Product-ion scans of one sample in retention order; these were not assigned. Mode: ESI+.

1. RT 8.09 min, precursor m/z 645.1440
tall (over 20%) | 171.139, 207.072, 215.034, 215.048, 229.050, 265.104, 327.106, 433.305, 511.691, 604.247
medium (5 to 20%) | 99.049, 107.091, 133.086, 136.067, 145.054, 160.070, 161.075, 200.173, 251.105, 457.141, 587.270, 617.306

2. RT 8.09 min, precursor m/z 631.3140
tall (over 20%) | 89.066, 133.084, 159.067, 160.074, 212.145, 225.056, 255.131, 265.101, 325.191, 330.194, 339.659, 346.105, 349.155, 355.244, 373.188, 389.161, 412.246, 429.200, 461.303, 462.226, 486.221, 573.144

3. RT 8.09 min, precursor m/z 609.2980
tall (over 20%) | 155.128, 183.056, 207.065, 210.133, 221.155, 223.069, 297.168, 313.219, 334.210, 350.264, 449.241, 452.212, 456.239, 475.281, 511.218, 512.366, 513.256, 529.347, 547.263, 578.407, 591.224, 591.294

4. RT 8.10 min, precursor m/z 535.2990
tall (over 20%) | 89.063, 160.074, 229.071, 239.113, 247.067, 264.188, 275.133, 285.226, 309.154, 346.255, 348.794, 407.353, 443.276, 459.244, 475.248, 475.258, 476.237, 489.213, 494.180, 495.091, 500.264, 517.347

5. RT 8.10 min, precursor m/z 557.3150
tall (over 20%) | 84.082, 151.074, 184.035, 231.125, 241.067, 241.153, 271.124, 296.077, 335.268, 367.190, 379.185, 393.278, 401.177, 409.260, 438.237, 459.748, 461.197, 464.366, 479.260, 494.692, 512.263, 531.321

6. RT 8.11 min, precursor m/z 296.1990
tall (over 20%) | 65.045, 105.074, 133.103, 149.094, 159.113, 161.089, 174.099, 175.047, 175.149, 181.083, 191.108, 197.119, 198.134, 225.154, 240.182, 251.112, 253.177, 254.267, 255.095, 255.168, 266.192, 281.093

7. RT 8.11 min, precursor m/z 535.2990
tall (over 20%) | 535.307
medium (5 to 20%) | 132.062, 133.086, 197.032, 222.162, 243.173, 246.117, 283.174, 287.204, 349.207, 358.766, 368.164, 402.866, 422.225, 451.201, 472.199, 475.258, 492.388, 493.188, 494.301, 513.271, 527.294

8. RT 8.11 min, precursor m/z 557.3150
tall (over 20%) | 59.050, 125.060, 135.077, 214.131, 257.137, 277.192, 323.150, 332.178, 377.284, 381.187, 396.191, 427.285, 435.965, 445.256, 459.205, 464.250, 471.174, 499.275, 513.193, 516.276, 524.262, 528.248

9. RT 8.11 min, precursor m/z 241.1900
tall (over 20%) | 57.071, 79.058, 83.987, 91.058, 93.070, 107.085, 109.094, 129.075, 139.052, 143.117, 145.094, 154.172, 155.072, 157.089, 171.037, 172.081, 186.090, 196.112, 200.112, 214.067, 224.141, 227.158

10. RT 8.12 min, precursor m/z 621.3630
tall (over 20%) | 99.051, 160.072, 207.070, 231.130, 303.137, 305.175, 343.186, 360.229, 367.080, 390.223, 393.184, 418.182, 420.156, 453.222, 455.553, 474.251, 514.074, 538.989, 547.216, 575.375, 580.351, 580.633

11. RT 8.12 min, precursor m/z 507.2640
tall (over 20%) | 135.086, 295.139, 345.205, 349.149, 351.164, 376.232, 389.181, 390.186, 395.153, 396.156, 443.178, 443.191, 444.194
medium (5 to 20%) | 112.091, 135.079, 204.110, 211.101, 243.058, 256.103, 265.180, 419.237, 449.241

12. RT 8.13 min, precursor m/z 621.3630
tall (over 20%) | 268.127, 400.229, 438.244, 541.835, 575.276, 621.355
medium (5 to 20%) | 91.061, 133.087, 136.089, 149.023, 160.077, 207.073, 256.163, 395.210, 410.408, 430.680, 432.198, 438.127, 475.195, 496.323, 542.198, 582.297

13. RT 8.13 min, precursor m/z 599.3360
tall (over 20%) | 89.068, 133.092, 135.050, 159.127, 161.086, 227.107, 247.146, 279.130, 319.114, 352.949, 386.203, 455.073, 474.175, 507.264, 508.204, 539.194, 560.283, 563.364, 581.284, 582.269, 582.398, 592.280

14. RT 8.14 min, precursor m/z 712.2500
tall (over 20%) | 265.107
medium (5 to 20%) | 149.026, 207.064, 207.072, 266.116, 346.223, 471.163, 472.887, 580.711, 604.785
short (up to 5%) | 203.084, 366.232, 368.178, 413.126, 471.177, 529.147, 560.773, 573.277, 589.976, 653.320, 682.346, 695.411

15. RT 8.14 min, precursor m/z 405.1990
tall (over 20%) | 205.124, 237.154, 251.130, 265.144
medium (5 to 20%) | 144.090, 163.116, 177.126, 190.092, 191.109, 219.099, 219.109, 223.127, 225.126, 261.179, 269.172, 305.151, 317.210, 345.201, 359.218, 365.185, 387.226, 388.268

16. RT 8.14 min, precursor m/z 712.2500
tall (over 20%) | 207.059, 207.073, 265.107, 266.117
medium (5 to 20%) | 141.077, 147.072, 149.024, 149.032, 160.079, 198.102, 207.895, 216.088, 249.121, 266.133, 337.218, 409.219, 421.063, 461.291, 471.167, 514.725, 517.307, 576.732

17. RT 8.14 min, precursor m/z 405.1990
tall (over 20%) | 177.130, 205.124, 237.149, 265.145
medium (5 to 20%) | 163.108, 163.114, 190.092, 191.107, 208.097, 217.127, 219.101, 223.138, 247.138, 249.110, 251.116, 251.128, 251.140, 269.181, 318.211, 329.199, 357.196, 359.223

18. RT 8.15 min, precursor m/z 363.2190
tall (over 20%) | 305.205, 363.224
medium (5 to 20%) | 100.013, 151.092, 155.079, 155.108, 155.142, 165.140, 184.030, 191.012, 191.072, 228.141, 234.051, 235.146, 249.111, 252.131, 277.112, 293.195, 302.281, 305.111, 305.175, 319.229

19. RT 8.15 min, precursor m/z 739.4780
tall (over 20%) | 739.481
medium (5 to 20%) | 582.207
short (up to 5%) | 140.069, 160.082, 161.077, 248.105, 265.105, 469.157, 476.196, 507.236, 540.322, 554.568, 560.160, 561.285, 619.192, 629.842, 650.223, 673.809, 677.376, 678.252, 711.402, 717.371

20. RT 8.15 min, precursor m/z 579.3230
tall (over 20%) | 113.067, 149.026, 207.063, 225.058, 277.233, 287.128, 317.232, 325.853, 362.657, 380.197, 409.284, 413.472, 442.914, 462.225, 474.308, 486.965, 518.979, 543.216, 546.292, 549.234, 558.862, 561.216

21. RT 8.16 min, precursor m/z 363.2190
tall (over 20%) | 81.072, 145.056, 200.074, 230.130, 233.133, 236.135, 263.154, 279.113, 290.094, 319.233, 322.199, 323.148, 345.201, 363.215
medium (5 to 20%) | 72.050, 83.085, 137.093, 217.142, 225.125, 282.235, 318.234, 322.169

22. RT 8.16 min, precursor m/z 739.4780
tall (over 20%) | 739.480
short (up to 5%) | 73.069, 99.988, 144.052, 243.124, 273.187, 289.105, 339.165, 351.134, 353.207, 368.138, 394.163, 442.130, 452.221, 518.868, 523.577, 532.291, 574.211, 595.296, 633.343, 706.369, 717.958

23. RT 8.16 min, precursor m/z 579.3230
tall (over 20%) | 160.076, 205.117, 207.060, 207.074, 208.068, 262.137, 281.050, 297.085, 301.182, 380.299, 400.213, 411.200, 417.054, 460.152, 462.271, 481.271, 485.746, 507.726, 519.336, 543.253, 549.209, 561.337

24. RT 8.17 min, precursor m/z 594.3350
tall (over 20%) | 117.095, 122.039, 192.101, 241.179, 279.149, 284.180, 301.174, 316.221, 354.167, 373.033, 387.120, 423.262, 447.252, 487.233, 528.782, 530.391, 531.306, 542.209, 565.368, 575.966, 576.247, 585.836

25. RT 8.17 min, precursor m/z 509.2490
tall (over 20%) | 181.090, 240.183, 255.131, 273.097, 277.195, 288.234, 301.135, 308.175, 312.170, 333.166, 336.216, 341.296, 345.243, 350.182, 353.231, 383.242, 399.192, 421.153, 448.296, 469.240, 473.234, 478.218

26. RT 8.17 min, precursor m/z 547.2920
tall (over 20%) | 155.077, 281.137, 376.202, 547.288
medium (5 to 20%) | 121.101, 142.160, 160.072, 170.062, 236.178, 246.146, 249.906, 273.148, 273.176, 315.149, 333.221, 400.210, 443.329, 457.318, 459.300, 462.781, 486.113, 520.238

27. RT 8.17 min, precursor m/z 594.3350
tall (over 20%) | 95.088, 99.987, 169.078, 171.081, 175.089, 175.130, 196.117, 235.138, 255.154, 261.091, 275.138, 354.253, 403.108, 409.178, 505.377, 532.374, 554.253, 554.283, 566.777, 572.199, 576.386, 577.273

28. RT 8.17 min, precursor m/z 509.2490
tall (over 20%) | 128.041, 165.094, 204.101, 230.122, 315.186, 316.166, 320.976, 331.060, 337.215, 351.201, 357.881, 359.124, 398.999, 410.212, 421.331, 436.369, 438.270, 451.224, 451.254, 469.198, 469.268, 493.296

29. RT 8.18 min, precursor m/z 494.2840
tall (over 20%) | 97.061, 114.087, 127.075, 135.083, 167.121, 188.154, 197.084, 199.005, 199.804, 213.130, 274.113, 305.286, 308.141, 325.211, 404.198, 409.198, 411.198, 433.246, 436.318, 464.168, 477.196, 477.321

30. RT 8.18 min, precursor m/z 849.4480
tall (over 20%) | 849.458
medium (5 to 20%) | 175.115, 303.040, 307.177, 323.056, 510.220, 540.295, 628.296, 686.948, 793.878, 802.488, 814.281, 841.277
short (up to 5%) | 99.046, 327.209, 496.212, 550.070, 584.905, 737.307, 749.343, 815.188, 845.329

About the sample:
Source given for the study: cover crops
Preparation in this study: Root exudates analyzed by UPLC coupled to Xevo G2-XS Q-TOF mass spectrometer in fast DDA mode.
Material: root exudate
Study: CoverCrop RootExudates LCMS/MS DDA
MassIVE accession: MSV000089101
